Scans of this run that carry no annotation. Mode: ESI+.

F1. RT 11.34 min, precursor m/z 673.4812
671.457 [25] 670.727 [29] 670.431 [30] 643.419 [23] 621.419 [69] 606.410 [30] 591.392 [25] 577.367 [28] 563.380 [47] 535.340 [22] 533.347 [31] 505.335 [90] 475.814 [25] 460.305 [25] 454.288 [25] 447.290 [62] 429.286 [22] 417.769 [26] 417.266 [22] 403.258 [25] 389.253 [35] 363.203 [28] 331.207 [22] 313.202 [25] 291.225 [24] 233.180 [60] 186.129 [22] 175.139 [100] 157.128 [55] 133.090 [26] 117.096 [97] 115.081 [57] 108.090 [60] 99.087 [54] 89.065 [22] 87.050 [48]

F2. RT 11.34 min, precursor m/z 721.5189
701.818 [40] 701.482 [52] 679.467 [70] 665.445 [58] 621.424 [50] 607.401 [39] 563.379 [75] 547.368 [67] 518.854 [40] 518.346 [64] 505.338 [69] 496.835 [45] 496.335 [66] 491.323 [72] 489.326 [71] 467.314 [73] 460.808 [51] 460.304 [73] 447.299 [75] 438.291 [97] 433.281 [59] 431.788 [46] 431.282 [78] 409.274 [93] 402.264 [71] 389.253 [64] 380.249 [44] 375.241 [49] 373.243 [48] 351.229 [46] 233.180 [43] 186.129 [47] 175.138 [46] 157.126 [50] 157.109 [45] 117.097 [100]

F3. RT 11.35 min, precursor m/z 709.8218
708.220 [6] 708.163 [3] 707.971 [6] 707.833 [6] 707.725 [9] 707.486 [12] 707.159 [26] 706.952 [2] 706.823 [58] 706.740 [3] 706.490 [75] 706.155 [42] 688.483 [6] 688.145 [12] 687.811 [27] 687.476 [68] 687.142 [100] 687.068 [4] 686.809 [91] 679.459 [3] 674.456 [3] 621.416 [5] 563.376 [3] 505.338 [3] 496.337 [2] 489.330 [2] 447.292 [3] 431.288 [2] 409.272 [5] 389.255 [3] 380.248 [3] 351.230 [3] 233.180 [3] 175.136 [4] 157.125 [3] 117.097 [5]

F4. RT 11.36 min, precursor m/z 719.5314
716.490 [38] 679.463 [74] 665.447 [66] 621.419 [57] 607.402 [57] 576.387 [38] 563.376 [68] 549.366 [58] 547.367 [47] 518.344 [53] 505.339 [68] 496.333 [43] 491.325 [52] 489.827 [37] 489.321 [56] 467.313 [50] 460.805 [36] 460.302 [69] 447.295 [86] 438.291 [72] 433.279 [62] 431.284 [75] 409.269 [75] 402.264 [49] 389.254 [52] 375.238 [36] 373.241 [36] 351.227 [41] 233.180 [47] 186.129 [45] 175.138 [94] 157.128 [49] 117.095 [100] 115.080 [33] 99.086 [47] 87.050 [36]

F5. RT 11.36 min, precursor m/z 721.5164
679.461 [52] 665.444 [43] 621.419 [50] 607.405 [38] 576.390 [36] 563.378 [56] 549.358 [33] 547.366 [48] 525.356 [30] 518.346 [50] 505.336 [70] 496.835 [35] 496.332 [50] 491.321 [44] 489.830 [32] 489.324 [73] 467.311 [70] 460.804 [30] 460.304 [100] 447.294 [76] 438.294 [68] 433.279 [57] 431.283 [67] 409.769 [33] 409.269 [58] 402.263 [47] 389.252 [56] 380.249 [52] 375.237 [46] 373.240 [35] 313.203 [36] 186.129 [38] 175.137 [49] 157.127 [33] 117.097 [70] 99.086 [31]

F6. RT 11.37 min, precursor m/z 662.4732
659.695 [43] 653.410 [49] 637.416 [53] 621.405 [58] 613.407 [44] 569.379 [65] 563.355 [49] 555.362 [52] 548.358 [47] 540.355 [59] 537.330 [44] 533.353 [50] 512.326 [59] 504.327 [55] 497.325 [52] 490.317 [65] 483.308 [44] 475.307 [44] 468.299 [74] 463.291 [43] 453.800 [48] 446.290 [44] 425.263 [47] 417.270 [59] 395.256 [43] 388.248 [53] 333.193 [44] 233.177 [46] 177.116 [43] 175.138 [100] 133.089 [55] 117.095 [84]

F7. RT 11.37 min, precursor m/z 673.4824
670.451 [48] 669.944 [48] 653.432 [43] 652.942 [34] 651.429 [24] 621.420 [60] 614.395 [31] 609.392 [25] 607.396 [25] 606.407 [26] 598.405 [24] 563.381 [51] 548.355 [25] 533.860 [24] 511.341 [43] 505.333 [48] 504.324 [32] 490.313 [25] 489.325 [25] 483.313 [32] 461.293 [45] 447.294 [54] 440.272 [25] 424.274 [45] 419.260 [35] 417.264 [33] 389.244 [40] 233.178 [46] 175.136 [79] 157.126 [37] 133.092 [36] 117.095 [100] 115.082 [40] 108.090 [75] 99.086 [51] 87.050 [49]

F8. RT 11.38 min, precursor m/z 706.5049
703.730 [13] 703.478 [28] 703.224 [28] 702.980 [12] 687.808 [27] 687.474 [63] 687.141 [98] 686.807 [100] 679.459 [25] 621.420 [23] 563.381 [24] 554.874 [14] 554.380 [14] 525.352 [19] 505.336 [24] 496.837 [15] 496.331 [25] 467.814 [17] 467.312 [28] 447.294 [26] 438.797 [15] 438.292 [37] 409.772 [13] 409.271 [29] 389.253 [25] 380.752 [11] 380.248 [17] 371.242 [14] 351.227 [12] 233.180 [14] 175.136 [14] 157.125 [10] 157.110 [11] 117.097 [27] 115.081 [10] 99.087 [11]

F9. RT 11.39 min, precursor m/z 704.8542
703.228 [32] 702.974 [26] 702.817 [18] 702.485 [32] 702.150 [72] 701.815 [100] 701.481 [74] 687.472 [16] 687.138 [45] 686.803 [59] 679.461 [36] 621.419 [32] 583.396 [18] 563.375 [33] 554.372 [19] 525.353 [36] 505.335 [34] 496.834 [15] 496.333 [36] 467.813 [21] 467.312 [38] 447.293 [48] 438.793 [23] 438.289 [35] 409.771 [15] 409.271 [41] 389.253 [35] 380.248 [26] 351.229 [15] 331.214 [14] 313.201 [14] 233.180 [16] 175.137 [30] 157.127 [23] 117.095 [37] 87.051 [17]

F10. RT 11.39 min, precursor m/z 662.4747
659.428 [48] 621.413 [43] 591.891 [39] 577.378 [43] 563.357 [40] 555.866 [42] 555.366 [45] 533.351 [59] 526.341 [65] 518.341 [37] 511.335 [40] 505.322 [56] 504.326 [47] 496.336 [37] 490.314 [100] 482.819 [41] 482.312 [39] 461.798 [37] 461.297 [48] 454.287 [53] 449.276 [40] 447.287 [44] 439.277 [37] 432.279 [49] 424.276 [42] 417.263 [49] 410.260 [45] 396.247 [46] 233.178 [47] 151.089 [57] 133.092 [72] 117.094 [70] 115.081 [58] 99.086 [48] 89.066 [60] 87.050 [55]

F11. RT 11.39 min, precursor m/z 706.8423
703.481 [23] 703.226 [21] 687.808 [24] 687.473 [74] 687.138 [90] 686.804 [100] 680.464 [19] 679.460 [48] 621.419 [41] 563.377 [35] 554.875 [18] 554.373 [28] 525.855 [25] 525.350 [39] 505.335 [45] 496.835 [27] 496.332 [40] 467.812 [33] 467.310 [56] 448.298 [17] 447.292 [50] 438.793 [27] 438.291 [64] 409.771 [24] 409.269 [52] 389.254 [49] 380.248 [44] 371.244 [19] 351.231 [30] 313.201 [19] 273.188 [18] 186.128 [27] 175.136 [39] 157.127 [27] 117.096 [35] 87.050 [17]

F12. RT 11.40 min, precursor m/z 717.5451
679.460 [83] 665.443 [58] 621.419 [70] 607.401 [60] 576.386 [43] 563.378 [65] 549.360 [47] 547.366 [54] 525.354 [51] 518.847 [40] 518.346 [78] 505.336 [65] 496.331 [69] 491.320 [66] 489.825 [42] 489.322 [77] 467.814 [41] 467.311 [89] 460.303 [81] 447.293 [100] 438.791 [43] 438.289 [90] 433.277 [78] 431.781 [52] 431.283 [78] 409.269 [70] 402.260 [79] 389.252 [74] 380.248 [46] 375.237 [60] 373.239 [55] 233.178 [46] 186.128 [42] 175.137 [85] 157.126 [43] 117.095 [87]

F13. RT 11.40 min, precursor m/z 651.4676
649.430 [100] 649.186 [94] 648.929 [53] 648.436 [79] 637.422 [50] 577.372 [46] 562.373 [47] 533.340 [42] 525.344 [42] 519.332 [43] 512.326 [51] 511.338 [58] 504.328 [53] 490.314 [43] 475.812 [47] 475.311 [89] 468.799 [41] 468.307 [54] 461.294 [59] 453.298 [45] 446.289 [54] 439.278 [54] 432.272 [48] 431.278 [43] 424.274 [45] 417.267 [63] 410.260 [51] 388.245 [49] 374.227 [51] 363.204 [47] 352.219 [41] 175.136 [43] 133.088 [58] 117.096 [79] 99.088 [41]

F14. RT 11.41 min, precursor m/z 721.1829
679.461 [98] 665.449 [70] 621.422 [75] 607.405 [52] 563.376 [72] 554.373 [42] 549.363 [60] 547.366 [61] 525.354 [59] 518.846 [44] 518.348 [74] 505.337 [85] 496.333 [53] 491.322 [69] 489.826 [45] 489.325 [93] 467.815 [42] 467.311 [93] 460.807 [50] 460.303 [100] 447.295 [88] 438.788 [40] 438.292 [87] 433.280 [100] 431.284 [96] 409.771 [43] 409.270 [78] 402.263 [86] 389.255 [74] 380.251 [66] 375.239 [53] 373.241 [52] 313.203 [41] 175.138 [70] 117.096 [90] 99.086 [48]

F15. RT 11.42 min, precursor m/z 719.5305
680.464 [38] 679.463 [61] 665.450 [75] 621.419 [77] 607.403 [53] 563.377 [69] 549.365 [59] 547.366 [47] 525.354 [40] 518.345 [79] 505.337 [86] 496.333 [64] 491.324 [70] 489.827 [40] 489.327 [76] 467.312 [64] 460.807 [50] 460.303 [66] 447.295 [86] 438.794 [37] 438.289 [80] 433.281 [86] 431.281 [80] 409.271 [62] 402.264 [75] 389.256 [64] 380.249 [50] 375.237 [58] 373.241 [42] 233.178 [44] 186.129 [38] 175.138 [89] 157.128 [47] 117.096 [100] 115.080 [43] 99.086 [38]

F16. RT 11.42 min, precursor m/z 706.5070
703.225 [33] 687.476 [29] 687.141 [57] 686.805 [47] 680.469 [37] 679.462 [94] 622.425 [30] 621.419 [78] 583.397 [29] 563.379 [78] 554.374 [38] 525.856 [36] 525.354 [65] 506.343 [25] 505.337 [83] 496.835 [50] 496.334 [82] 467.815 [49] 467.311 [88] 447.294 [98] 438.793 [50] 438.291 [100] 409.771 [38] 409.270 [95] 389.255 [84] 380.250 [57] 371.243 [37] 351.229 [33] 331.213 [28] 313.203 [32] 233.179 [26] 186.129 [35] 175.137 [41] 157.109 [29] 117.096 [62] 99.086 [29]

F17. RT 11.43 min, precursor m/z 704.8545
703.229 [42] 702.151 [30] 701.816 [51] 701.481 [34] 680.466 [28] 679.462 [100] 622.424 [28] 621.422 [90] 564.383 [26] 563.378 [73] 554.373 [34] 525.857 [34] 525.355 [54] 506.342 [28] 505.336 [82] 496.834 [34] 496.332 [83] 467.816 [39] 467.312 [89] 448.302 [30] 447.296 [88] 438.791 [41] 438.291 [98] 409.770 [32] 409.270 [74] 389.254 [70] 380.249 [50] 351.230 [33] 331.213 [27] 313.203 [27] 233.179 [40] 215.150 [27] 186.129 [44] 175.138 [48] 157.128 [37] 117.097 [70]

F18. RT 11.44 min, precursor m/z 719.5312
679.463 [79] 665.445 [65] 621.423 [57] 607.402 [60] 563.380 [58] 549.362 [51] 547.870 [30] 547.367 [40] 525.353 [36] 518.348 [46] 505.338 [69] 496.334 [45] 491.322 [63] 489.827 [41] 489.324 [74] 467.312 [76] 460.807 [42] 460.305 [73] 447.295 [84] 438.793 [42] 438.291 [84] 433.280 [71] 431.284 [79] 409.271 [68] 402.764 [32] 402.262 [59] 389.254 [55] 380.251 [56] 375.239 [45] 313.204 [30] 233.180 [34] 186.129 [33] 175.138 [75] 157.128 [44] 117.097 [100] 99.086 [40]

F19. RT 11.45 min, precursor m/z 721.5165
679.461 [70] 665.447 [62] 621.421 [73] 607.406 [56] 576.387 [40] 563.378 [66] 549.363 [50] 547.365 [52] 525.856 [41] 525.354 [48] 518.848 [44] 518.346 [94] 505.336 [65] 496.333 [59] 491.320 [58] 489.826 [51] 489.324 [87] 467.816 [45] 467.312 [88] 460.805 [52] 460.304 [100] 447.295 [75] 438.792 [52] 438.291 [87] 433.280 [68] 431.786 [43] 431.283 [97] 409.270 [79] 402.262 [87] 389.253 [78] 380.251 [67] 375.238 [68] 373.241 [42] 175.138 [54] 117.096 [85] 99.086 [41]

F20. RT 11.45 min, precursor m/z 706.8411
687.136 [21] 680.468 [40] 679.460 [79] 622.424 [25] 621.419 [81] 583.394 [32] 563.380 [69] 554.876 [31] 554.374 [40] 525.854 [39] 525.354 [66] 506.338 [23] 505.337 [78] 496.834 [42] 496.333 [81] 467.813 [56] 467.313 [93] 448.300 [28] 447.295 [91] 438.792 [48] 438.291 [95] 409.772 [40] 409.271 [100] 389.254 [74] 380.749 [29] 380.249 [73] 371.243 [32] 351.228 [40] 331.213 [28] 313.202 [31] 233.179 [27] 186.128 [34] 175.137 [42] 157.126 [26] 157.108 [28] 117.095 [59]

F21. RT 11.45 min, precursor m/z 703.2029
680.464 [34] 679.460 [77] 622.421 [23] 621.419 [85] 583.397 [32] 563.378 [68] 554.877 [26] 554.375 [39] 525.858 [25] 525.355 [57] 505.337 [90] 496.835 [37] 496.332 [76] 467.814 [39] 467.312 [78] 448.300 [24] 447.296 [100] 438.792 [38] 438.291 [94] 409.773 [40] 409.271 [87] 389.255 [86] 380.750 [26] 380.249 [58] 371.242 [28] 351.228 [40] 331.213 [26] 313.202 [31] 233.179 [35] 186.129 [42] 175.137 [58] 157.127 [32] 157.109 [26] 117.096 [63] 115.080 [23] 99.086 [23]

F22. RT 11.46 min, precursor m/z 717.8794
679.462 [86] 665.446 [63] 621.420 [65] 607.405 [53] 576.385 [40] 563.380 [65] 549.364 [50] 547.370 [52] 525.858 [37] 525.354 [50] 518.349 [62] 505.338 [77] 496.332 [64] 491.321 [57] 489.826 [35] 489.326 [88] 467.314 [77] 460.804 [41] 460.305 [76] 447.296 [86] 438.791 [46] 438.291 [84] 433.280 [77] 431.285 [85] 409.270 [85] 402.262 [87] 389.254 [76] 380.250 [64] 375.239 [62] 373.240 [48] 233.178 [38] 186.128 [33] 175.138 [78] 117.097 [100] 115.080 [37] 99.085 [35]

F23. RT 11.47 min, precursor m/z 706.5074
680.464 [34] 679.462 [94] 622.422 [25] 621.419 [80] 583.395 [25] 564.380 [25] 563.378 [75] 554.877 [29] 554.374 [43] 525.856 [39] 525.353 [62] 506.339 [27] 505.336 [79] 496.835 [48] 496.333 [81] 467.814 [47] 467.312 [97] 448.297 [24] 447.296 [98] 438.791 [46] 438.290 [100] 409.773 [39] 409.270 [94] 389.254 [71] 380.751 [23] 380.249 [63] 371.243 [28] 351.228 [36] 331.212 [25] 313.201 [31] 233.179 [33] 186.129 [36] 175.138 [39] 157.126 [22] 117.096 [54] 99.086 [22]

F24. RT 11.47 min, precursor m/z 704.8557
680.466 [31] 679.462 [92] 622.423 [25] 621.420 [81] 583.397 [22] 564.382 [22] 563.378 [71] 554.875 [22] 554.374 [34] 525.855 [31] 525.353 [51] 506.341 [23] 505.337 [83] 496.833 [41] 496.332 [65] 467.814 [47] 467.311 [78] 448.299 [24] 447.295 [100] 438.791 [33] 438.291 [91] 409.772 [30] 409.270 [67] 389.253 [64] 380.750 [22] 380.247 [54] 371.244 [24] 351.228 [24] 313.201 [24] 233.178 [34] 186.129 [35] 175.138 [53] 157.126 [30] 157.109 [26] 117.096 [57] 99.085 [23]

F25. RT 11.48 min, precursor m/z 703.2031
700.468 [22] 700.216 [29] 680.463 [37] 679.461 [92] 622.421 [26] 621.418 [85] 583.395 [28] 564.380 [25] 563.377 [83] 554.876 [23] 554.372 [40] 525.854 [30] 525.352 [64] 505.336 [89] 496.834 [45] 496.332 [85] 467.814 [44] 467.311 [100] 447.295 [93] 438.793 [43] 438.291 [91] 409.773 [36] 409.268 [87] 389.253 [72] 380.750 [24] 380.249 [78] 371.244 [30] 351.228 [36] 342.224 [21] 331.212 [23] 313.202 [31] 233.179 [36] 186.128 [38] 175.137 [52] 157.126 [24] 117.096 [68]

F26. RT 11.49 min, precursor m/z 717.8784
679.461 [66] 665.446 [61] 621.419 [57] 607.404 [54] 563.379 [54] 549.359 [57] 547.365 [60] 525.352 [66] 518.849 [42] 518.344 [69] 505.336 [71] 496.333 [69] 491.322 [51] 489.825 [45] 489.325 [94] 467.814 [38] 467.310 [80] 460.303 [88] 447.296 [73] 438.790 [38] 438.290 [100] 433.278 [82] 431.787 [42] 431.281 [96] 409.271 [73] 402.260 [61] 389.253 [62] 380.247 [63] 375.236 [49] 373.241 [57] 233.178 [46] 175.138 [70] 157.127 [45] 117.096 [96] 115.080 [41] 99.086 [38]

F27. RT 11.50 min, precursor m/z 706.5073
680.465 [36] 679.464 [84] 622.424 [24] 621.419 [77] 583.396 [28] 564.384 [20] 563.379 [76] 554.877 [25] 554.375 [50] 525.857 [33] 525.354 [61] 506.341 [25] 505.336 [79] 496.835 [47] 496.333 [78] 467.815 [46] 467.312 [100] 448.298 [21] 447.296 [91] 438.794 [48] 438.292 [90] 409.773 [34] 409.270 [85] 389.253 [67] 380.751 [25] 380.249 [61] 371.243 [29] 351.228 [36] 331.212 [24] 313.203 [28] 233.178 [25] 186.129 [32] 175.137 [42] 157.109 [26] 117.096 [51] 99.086 [24]

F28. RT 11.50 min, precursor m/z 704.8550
680.467 [31] 679.461 [95] 622.425 [31] 621.419 [75] 583.397 [23] 564.382 [22] 563.378 [75] 554.877 [23] 554.374 [34] 525.857 [31] 525.354 [59] 506.341 [22] 505.338 [83] 496.835 [42] 496.333 [67] 467.814 [47] 467.312 [78] 447.296 [100] 438.793 [40] 438.291 [95] 429.286 [20] 409.774 [38] 409.272 [83] 389.254 [79] 380.752 [25] 380.249 [54] 371.243 [26] 351.228 [27] 331.214 [21] 313.202 [29] 233.179 [31] 186.128 [37] 175.137 [55] 157.127 [28] 157.108 [22] 117.096 [68]

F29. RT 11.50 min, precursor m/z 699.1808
680.467 [24] 679.460 [80] 622.425 [25] 621.421 [78] 564.377 [19] 563.378 [82] 554.376 [26] 525.356 [55] 506.339 [27] 505.338 [92] 496.833 [25] 496.333 [48] 467.814 [24] 467.312 [71] 447.296 [97] 438.792 [35] 438.291 [84] 409.774 [28] 409.269 [64] 389.255 [91] 380.754 [18] 380.250 [49] 371.244 [26] 351.228 [30] 331.212 [29] 313.201 [29] 233.178 [53] 186.129 [33] 175.138 [78] 157.128 [33] 157.110 [22] 117.096 [100] 115.080 [37] 108.091 [25] 99.086 [33] 87.051 [23]

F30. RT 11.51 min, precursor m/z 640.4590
638.176 [46] 637.420 [51] 576.397 [44] 569.381 [63] 548.366 [56] 540.857 [43] 533.352 [48] 526.848 [39] 526.339 [46] 519.334 [39] 511.338 [53] 505.336 [40] 504.334 [39] 497.326 [70] 496.332 [42] 489.826 [40] 489.330 [53] 482.313 [48] 475.811 [43] 475.307 [43] 468.301 [40] 467.311 [40] 461.295 [45] 453.799 [42] 453.298 [42] 424.276 [42] 402.267 [43] 395.254 [63] 366.237 [58] 186.130 [40] 175.141 [64] 133.089 [46] 117.095 [100] 99.084 [37]

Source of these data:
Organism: Mus musculus
Instrument: impact
Latitude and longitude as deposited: 32.84 N, 117.26 W
Time: day 64 post-infection
Treatment: Trypanosoma cruzi infection (CL+Luc)
Health: Chagas disease (infected)
Method: LC-MS C18 positive ESI, maXis Impact
Infection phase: post
Extract: 50% methanol
Material: feces
MassIVE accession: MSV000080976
